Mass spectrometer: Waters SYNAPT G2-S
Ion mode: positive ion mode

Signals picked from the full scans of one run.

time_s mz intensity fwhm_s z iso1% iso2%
760 863.637 3.6e2 32 - - -
760 902.728 3.6e2 15 - - -
760 834.761 3.6e2 13 - - -
760 537.487 3.6e2 28 - - -
760 335.126 3.5e2 9 - - -
761 780.591 9.3e2 13 - - -
761 876.714 5.9e2 15 - - -
761 762.566 4.4e2 20 - - -
761 822.742 4.2e2 9 - - -
761 1096.839 3.9e2 17 1 75 -
761 484.253 3.9e2 27 - - -
762 510.326 5.3e2 37 - - -
762 827.654 4.8e2 23 - - -
762 673.503 4.4e2 12 - - -
762 893.695 3.7e2 39 - - -
762 1084.816 3.7e2 16 - - -
763 689.477 9.1e2 15 1 35 -
763 1084.802 4.9e2 12 - - -
763 774.544 4.3e2 29 - - -
763 733.573 4.1e2 40 - - -
764 817.591 6.4e2 22 - - -
764 313.184 5.3e2 18 - - -
764 919.693 4.5e2 13 - - -
764 782.584 4.3e2 28 - - -
764 783.596 4.1e2 31 - - -
764 867.688 3.8e2 15 - - -
765 781.093 7.4e2 14 2 63 -
765 792.707 3.7e2 18 - - -
765 831.650 3.6e2 20 - - -
766 818.669 7.9e2 15 - - -
766 864.638 4.5e2 12 - - -
766 759.556 4.5e2 26 - - -
766 790.593 3.6e2 16 - - -
767 732.509 9.3e2 44 - - -
767 796.745 6.1e2 12 - - -
767 844.695 5.3e2 8 - - -
767 727.539 4.7e2 13 - - -
767 388.393 4.2e2 29 - - -
767 720.521 4.1e2 16 - - -
767 731.581 3.8e2 12 - - -
768 816.587 8.3e2 19 - - -
768 835.240 7.4e2 13 - - -
768 771.564 4.5e2 20 - - -
768 217.105 3.9e2 88 - - -
768 539.355 3.7e2 15 - - -
769 827.708 5.1e2 24 - - -
769 899.779 4.7e2 18 - - -
769 483.219 4.2e2 26 - - -
769 689.528 3.8e2 21 - - -
769 482.406 3.6e2 18 - - -
770 919.710 6.3e2 11 - - -
770 794.714 5.6e2 16 - - -
770 745.595 4.4e2 21 - - -
770 351.141 4.2e2 115 - - -
770 312.363 3.8e2 24 - - -
770 1085.811 3.8e2 17 - - -
771 801.684 5.5e2 9 1 36 -
771 761.596 4.9e2 9 - - -
771 395.204 4.8e2 33 - - -
771 761.573 4.6e2 18 - - -
771 820.639 4.3e2 19 - - -
771 369.349 4.2e2 5 - - -
771 766.692 4.0e2 27 - - -
771 575.505 3.8e2 11 - - -
771 743.521 3.6e2 15 - - -
772 1040.780 9.7e2 12 - - -
772 441.301 7.7e2 11 - - -
772 775.619 5.0e2 10 - - -
772 785.570 4.9e2 14 1 61 -
772 684.575 4.2e2 18 - - -
772 821.739 4.2e2 32 - - -
772 766.653 3.9e2 20 - - -
772 782.714 3.8e2 6 - - -
772 435.198 3.7e2 16 - - -
772 731.520 3.7e2 36 - - -
772 782.566 3.6e2 14 - - -
773 649.474 7.5e2 19 - - -
773 761.566 7.2e2 15 - - -
773 601.435 6.8e2 14 - - -
773 921.735 6.2e2 11 1 71 -
773 891.671 5.8e2 25 1 53 -
773 703.546 4.8e2 18 - - -
773 823.758 4.4e2 23 - - -
773 870.702 4.0e2 16 - - -
774 682.508 7.5e2 17 - - -
774 970.740 6.8e2 12 1 66 -
774 867.683 4.6e2 12 - - -
774 804.656 4.3e2 10 - - -
774 896.714 4.2e2 11 - - -
774 395.170 4.2e2 7 - - -
774 667.452 3.8e2 7 - - -
774 770.554 3.8e2 7 - - -
774 777.541 3.8e2 16 - - -
776 509.323 1.4e3 69 - - -
776 429.239 1.3e3 41 - - -
776 815.650 1.2e3 23 1 36 -
776 649.482 9.3e2 11 - - -
776 789.636 8.9e2 12 - - -
776 830.667 8.6e2 14 - - -
776 327.253 7.9e2 11 - - -
776 816.591 7.8e2 13 - - -
776 705.506 7.0e2 16 1 51 -
776 841.674 6.9e2 8 - - -
776 811.583 6.8e2 15 1 42 -
776 809.740 6.8e2 10 - - -
776 689.487 6.5e2 31 - - -
776 1041.783 6.3e2 16 - - -
776 801.695 6.3e2 7 1 32 -
776 719.524 6.2e2 8 1 49 -
776 834.755 6.1e2 11 - - -
776 806.718 5.9e2 14 - - -
776 787.671 5.6e2 14 1 50 -
776 864.676 5.4e2 27 - - -
776 747.549 5.2e2 22 - - -
776 846.749 5.2e2 7 - - -
776 365.136 5.0e2 81 - - -
776 905.683 4.9e2 39 - - -
776 787.579 4.8e2 10 - - -
776 799.676 4.6e2 12 - - -
776 788.629 4.6e2 11 - - -
776 705.542 4.4e2 23 - - -
776 549.485 4.4e2 25 - - -
776 633.509 4.2e2 9 - - -
776 814.594 4.2e2 16 - - -
776 283.263 4.1e2 13 - - -
776 522.383 4.0e2 7 - - -
776 414.271 3.9e2 8 - - -
776 769.707 3.8e2 11 - - -
776 849.771 3.8e2 11 - - -
776 790.656 3.8e2 8 - - -
776 250.177 3.7e2 13 - - -
776 875.788 3.6e2 14 - - -
776 433.363 3.6e2 7 - - -
776 917.695 3.5e2 12 - - -
777 808.739 7.3e2 20 - - -
777 818.672 7.1e2 8 - - -
777 898.768 5.9e2 15 - - -
777 856.688 5.5e2 8 - - -
777 926.700 5.0e2 10 - - -
777 813.594 4.8e2 24 - - -
778 996.754 1.7e3 11 1 60 20
778 921.723 6.5e2 11 1 68 -
778 326.378 6.1e2 45 - - -
778 517.334 5.2e2 21 - - -
778 702.539 4.4e2 21 - - -
778 693.529 4.0e2 19 - - -
778 726.525 3.9e2 14 - - -
778 745.544 3.7e2 9 - - -
779 445.263 9.4e2 67 - - -
779 926.713 8.5e2 10 1 55 -
779 803.645 6.0e2 5 - - -
779 788.582 5.4e2 4 - - -
779 790.640 4.9e2 5 - - -
779 691.491 3.9e2 12 - - -
779 827.621 3.8e2 15 - - -
779 473.308 3.7e2 27 - - -
780 717.509 8.1e2 7 - - -
780 520.411 6.5e2 5 - - -
780 733.537 6.3e2 17 - - -
780 782.597 6.2e2 27 1 49 -
780 1040.787 5.5e2 5 - - -
780 908.702 5.5e2 31 1 84 -
780 738.575 5.0e2 13 - - -
780 830.547 4.9e2 6 - - -
780 914.674 4.4e2 20 - - -
780 556.439 4.1e2 16 - - -
780 577.442 3.7e2 9 - - -
780 489.292 3.6e2 9 - - -
781 355.284 4.4e3 5 1 28 -
781 383.315 2.2e3 5 1 26 -
781 818.603 2.2e3 6 1 62 -
781 796.741 7.8e2 9 - - -
781 626.659 7.7e2 6 1 41 -
781 808.746 5.6e2 8 - - -
781 335.167 4.9e2 23 - - -
781 482.455 4.0e2 4 - - -
781 628.550 3.9e2 14 - - -
782 792.588 7.3e3 7 1 52 13
782 522.596 3.0e3 5 1 50 -
782 952.727 1.5e3 10 1 61 -
782 506.318 7.4e2 15 - - -
782 172.094 5.1e2 7 - - -
782 882.685 4.6e2 11 - - -
783 150.113 7.5e2 4 - - -
783 814.570 7.4e2 7 1 53 -
783 187.144 6.1e2 8 - - -
784 122.072 9.0e2 3 - - -
784 194.117 8.3e2 6 - - -
784 207.123 3.6e2 7 - - -
785 124.087 1.7e3 7 - - -
785 230.140 6.1e2 5 - - -
785 148.087 4.2e2 23 - - -
786 125.986 5.0e3 4 - - -
787 144.992 4.0e3 7 - - -
787 246.862 1.6e3 4 - - -
788 141.959 2.9e3 26 - - -
788 160.964 1.5e3 20 - - -
789 982.378 5.9e3 6 - - -
789 1166.570 3.4e3 6 - - -
789 1097.364 2.4e3 6 - - -
789 116.975 1.9e3 27 - - -
790 1169.386 7.9e3 7 1 72 -
790 982.277 7.9e3 5 - - -
790 1100.659 7.8e3 7 1 93 -
790 985.643 7.5e3 6 - - -
790 1097.601 7.5e3 7 - - -
790 1040.287 7.4e3 6 - - -
790 984.902 7.4e3 6 1 68 -
790 1097.541 7.4e3 5 - - -
790 1101.483 7.4e3 7 - - -
790 1169.320 7.3e3 6 1 101 -
790 1037.013 7.1e3 6 - - -
790 1036.957 7.1e3 6 - - -
790 1169.075 7.0e3 7 2 73 -
790 1166.079 6.9e3 7 - - -
790 1101.191 6.9e3 5 - - -
790 1039.401 6.9e3 6 - - -
790 985.597 6.6e3 8 - - -
790 1166.201 6.5e3 5 - - -
790 985.489 6.5e3 5 - - -
790 1101.775 6.5e3 7 - - -
790 1100.596 6.4e3 7 - - -
790 1101.308 6.2e3 7 - - -
790 984.960 6.1e3 6 1 53 -
790 985.434 6.0e3 4 - - -
790 1040.625 5.8e3 6 - - -
790 984.693 5.7e3 6 - - -
790 1097.897 5.7e3 7 - - -
790 1040.069 5.5e3 6 3 144 -
790 984.642 5.4e3 5 - - -
790 1100.774 5.2e3 7 - - -
790 1169.137 5.2e3 6 2 78 -
790 936.409 5.2e3 5 - - -
790 985.011 4.9e3 5 - - -
790 1101.132 4.8e3 7 - - -
790 1181.894 4.6e3 7 - - -
790 1100.840 4.6e3 8 1 101 -
790 933.212 4.5e3 8 - - -
790 1166.009 4.5e3 6 2 127 -
790 1036.571 4.5e3 6 3 203 -
790 1040.681 4.4e3 5 - - -
790 113.964 4.3e3 29 - - -
790 1101.900 4.3e3 8 - - -
790 936.360 4.1e3 8 - - -
790 982.539 4.1e3 6 - - -
790 1100.954 4.0e3 7 - - -
790 1169.953 3.9e3 7 - - -
790 936.462 3.9e3 6 - - -
790 985.382 3.9e3 6 - - -
790 1166.638 3.8e3 6 - - -
790 1100.893 3.7e3 8 - - -
790 933.161 3.5e3 5 - - -
790 995.177 3.4e3 8 - - -
790 1039.786 3.3e3 6 3 173 -
790 1101.072 3.3e3 6 - - -
790 1181.834 3.1e3 7 - - -
790 935.555 3.0e3 6 - - -
790 1182.026 2.9e3 6 - - -
790 1168.956 2.7e3 8 - - -
790 1181.581 2.6e3 7 - - -
790 985.220 2.6e3 6 - - -
790 1038.957 2.4e3 5 3 199 -
790 985.168 1.8e3 6 - - -
792 984.799 7.6e3 6 1 71 -
792 985.695 7.3e3 6 - - -
792 982.227 7.1e3 7 - - -
792 1100.422 7.0e3 7 - - -
792 1100.714 7.0e3 6 1 92 -
792 1100.362 6.6e3 8 - - -
792 982.115 6.6e3 6 - - -
792 1039.345 6.3e3 6 3 111 -
792 985.589 5.9e3 6 - - -
792 985.750 5.6e3 6 - - -
792 935.713 4.7e3 6 1 36 -
792 933.311 4.7e3 5 - - -
792 1112.437 4.7e3 6 - - -
792 1098.014 4.6e3 7 - - -
792 1166.450 4.5e3 6 - - -
792 1098.075 4.5e3 7 - - -
792 935.660 4.3e3 5 - - -
792 984.743 4.2e3 6 - - -
792 1039.230 4.1e3 5 2 120 -
792 1100.248 4.1e3 5 - - -
792 985.063 4.0e3 6 1 41 -
792 982.485 3.9e3 9 - - -
792 982.062 3.7e3 5 - - -
792 1039.846 3.6e3 7 - - -
792 1169.014 3.6e3 8 2 147 -
792 1169.702 3.5e3 7 2 188 -
792 1039.899 3.4e3 7 3 249 -
792 1098.130 3.4e3 5 - - -
792 1169.826 3.3e3 6 2 219 -
792 1050.410 3.3e3 4 3 123 -
792 982.003 2.9e3 7 3 242 -
792 1050.795 2.8e3 7 - - -
792 1037.127 2.5e3 7 - - -
792 1112.203 2.3e3 6 3 125 -
792 985.275 2.3e3 6 - - -
792 1098.187 1.5e3 7 - - -
793 1050.574 6.5e3 8 - - -
793 1036.508 3.5e3 7 3 258 -
793 1039.181 1.9e3 8 - - -
794 1097.952 7.8e3 7 - - -
794 1097.476 4.7e3 8 - - -
796 125.986 1.1e3 12 - - -
798 209.938 4.7e2 14 - - -
798 258.887 4.3e2 12 - - -
799 247.892 5.6e2 18 - - -
799 347.814 3.5e2 8 - - -
801 159.957 1.8e3 36 - - -
801 138.959 3.8e2 8 - - -
801 277.892 3.7e2 10 - - -
802 276.884 5.6e2 27 - - -
802 201.887 4.5e2 11 - - -
803 137.988 1.6e3 21 1 11 -
803 392.816 5.5e2 15 - - -
803 158.962 5.5e2 18 - - -
803 112.956 4.9e2 24 - - -
803 142.967 4.1e2 14 - - -
804 126.972 5.2e2 22 - - -
804 209.940 4.8e2 10 - - -
804 322.890 4.3e2 15 - - -
804 275.888 3.6e2 16 - - -
805 173.983 6.1e2 25 - - -
805 116.951 5.2e2 13 - - -
806 130.967 5.2e2 14 - - -
808 171.149 4.2e2 31 - - -
808 236.940 3.8e2 7 - - -
808 190.933 3.8e2 26 - - -
809 195.912 7.6e2 25 - - -
809 117.935 4.4e2 23 - - -
812 158.003 4.4e2 28 - - -
813 237.934 4.3e2 17 - - -
814 219.897 3.6e2 19 - - -
816 116.951 5.2e2 19 - - -
819 103.009 7.5e2 29 - - -
823 102.013 1.0e3 27 - - -
874 166.959 5.1e2 15 - - -
876 158.004 4.9e2 19 - - -
